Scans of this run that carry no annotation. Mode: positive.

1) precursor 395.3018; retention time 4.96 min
| mass | RA |
| ---: | ---: |
| 147.084 | 623 |
| 151.078 | 396 |
| 163.078 | 536 |
| 175.079 | 476 |
| 245.192 | 607 |
| 273.187 | 583 |
| 330.245 | 879 |
| 359.271 | 792 |
| 360.259 | 548 |
| 377.282 | 999 |

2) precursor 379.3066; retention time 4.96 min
| mass | RA |
| ---: | ---: |
| 72.086 | 391 |
| 95.089 | 260 |
| 109.105 | 392 |
| 133.105 | 216 |
| 245.191 | 260 |
| 263.204 | 222 |
| 273.188 | 226 |
| 344.261 | 822 |
| 361.287 | 583 |
| 362.272 | 999 |

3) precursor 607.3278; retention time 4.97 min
| mass | RA |
| ---: | ---: |
| 148.079 | 343 |
| 166.089 | 999 |
| 167.092 | 95 |
| 168.105 | 83 |
| 273.162 | 205 |
| 291.173 | 376 |
| 292.175 | 70 |
| 293.187 | 54 |
| 357.146 | 48 |
| 482.230 | 74 |

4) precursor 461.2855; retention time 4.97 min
| mass | RA |
| ---: | ---: |
| 149.100 | 182 |
| 150.103 | 76 |
| 337.122 | 96 |
| 338.127 | 90 |
| 339.134 | 78 |
| 387.237 | 106 |
| 389.253 | 999 |
| 390.256 | 223 |
| 458.350 | 103 |
| 459.258 | 193 |

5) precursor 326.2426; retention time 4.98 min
| mass | RA |
| ---: | ---: |
| 86.100 | 746 |
| 93.074 | 302 |
| 107.089 | 246 |
| 132.105 | 494 |
| 133.105 | 562 |
| 135.120 | 332 |
| 149.136 | 277 |
| 159.120 | 274 |
| 177.131 | 255 |
| 324.234 | 999 |

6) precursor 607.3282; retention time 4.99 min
| mass | RA |
| ---: | ---: |
| 148.079 | 362 |
| 166.089 | 999 |
| 167.092 | 73 |
| 168.105 | 78 |
| 180.105 | 76 |
| 273.162 | 195 |
| 291.172 | 337 |
| 292.176 | 59 |
| 293.188 | 76 |
| 482.231 | 82 |

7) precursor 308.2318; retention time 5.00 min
| mass | RA |
| ---: | ---: |
| 93.074 | 157 |
| 105.073 | 155 |
| 135.121 | 223 |
| 159.120 | 201 |
| 197.112 | 181 |
| 206.116 | 298 |
| 215.122 | 536 |
| 224.128 | 999 |
| 233.133 | 456 |
| 242.138 | 259 |

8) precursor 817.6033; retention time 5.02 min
| mass | RA |
| ---: | ---: |
| 159.120 | 47 |
| 313.218 | 29 |
| 337.254 | 105 |
| 338.258 | 29 |
| 355.265 | 999 |
| 356.268 | 277 |
| 357.271 | 35 |
| 373.276 | 647 |
| 374.279 | 183 |
| 391.286 | 35 |

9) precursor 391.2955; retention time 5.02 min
| mass | RA |
| ---: | ---: |
| 133.104 | 209 |
| 135.120 | 208 |
| 145.104 | 203 |
| 147.120 | 321 |
| 159.120 | 526 |
| 161.136 | 319 |
| 173.135 | 189 |
| 337.255 | 258 |
| 355.265 | 999 |
| 356.269 | 257 |

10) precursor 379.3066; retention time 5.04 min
| mass | RA |
| ---: | ---: |
| 147.083 | 470 |
| 151.078 | 297 |
| 161.099 | 243 |
| 163.078 | 397 |
| 175.078 | 374 |
| 175.115 | 256 |
| 245.192 | 404 |
| 273.187 | 417 |
| 344.260 | 999 |
| 361.286 | 978 |

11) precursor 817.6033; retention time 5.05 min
| mass | RA |
| ---: | ---: |
| 159.119 | 46 |
| 337.254 | 106 |
| 355.264 | 999 |
| 356.268 | 282 |
| 357.271 | 32 |
| 361.286 | 35 |
| 373.275 | 633 |
| 374.278 | 175 |
| 379.296 | 40 |
| 391.285 | 33 |

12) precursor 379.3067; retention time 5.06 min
| mass | RA |
| ---: | ---: |
| 147.083 | 473 |
| 151.078 | 306 |
| 161.099 | 237 |
| 163.078 | 427 |
| 175.078 | 388 |
| 175.114 | 281 |
| 245.192 | 419 |
| 273.187 | 444 |
| 344.260 | 998 |
| 361.286 | 999 |

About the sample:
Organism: Mus musculus
Mass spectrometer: impact
Study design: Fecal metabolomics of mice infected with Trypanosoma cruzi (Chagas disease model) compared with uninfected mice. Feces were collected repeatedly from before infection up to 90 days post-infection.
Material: feces
Health: healthy
Time: day 14 post-infection
Infection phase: post
Treatment: uninfected control
Method: LC-MS C18 positive ESI, maXis Impact
Extract: 50% methanol
Latitude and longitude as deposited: 32.84 N, 117.26 W
Tags: Chagas, fecal, Trypanosoma cruzi
Repository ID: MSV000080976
